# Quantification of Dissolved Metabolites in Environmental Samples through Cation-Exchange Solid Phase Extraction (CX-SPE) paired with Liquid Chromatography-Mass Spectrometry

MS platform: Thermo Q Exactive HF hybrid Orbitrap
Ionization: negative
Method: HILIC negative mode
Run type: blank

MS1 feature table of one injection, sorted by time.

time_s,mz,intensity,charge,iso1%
713,560.877,3.6e4,-,-
714,155.946,2.3e5,-,-
714,114.935,1.1e5,-,-
714,156.066,3.8e4,-,-
714,297.153,3.7e4,-,-
714,172.070,3.5e4,-,-
715,212.019,7.3e4,-,-
715,94.962,5.8e4,-,-
715,199.007,4.8e4,-,-
716,122.024,3.7e4,-,-
717,212.016,6.8e4,-,-
717,227.157,4.7e4,-,-
718,92.927,5.0e4,-,-
719,207.992,5.8e4,-,-
721,94.997,5.6e4,-,-
721,187.097,4.0e4,-,-
722,95.060,3.7e4,-,-
725,234.933,9.0e4,-,-
725,132.029,8.9e4,-,-
725,216.922,6.0e4,-,-
725,227.057,5.7e4,-,-
725,168.058,4.1e4,-,-
726,194.940,2.3e5,-,-
726,292.892,1.2e5,-,-
726,89.013,5.8e4,-,-
726,329.125,5.7e4,-,-
726,94.963,5.4e4,-,-
726,215.010,4.9e4,-,-
726,406.869,4.7e4,-,-
726,167.053,3.9e4,-,-
727,61.001,1.5e5,-,-
727,428.851,4.9e4,-,-
728,139.975,4.8e4,-,-
728,145.985,4.6e4,-,-
728,95.984,4.2e4,-,-
729,230.021,4.4e4,-,-
730,256.915,6.4e4,-,-
730,258.922,4.6e4,-,-
731,114.004,8.0e4,-,-
731,94.924,3.7e4,-,-
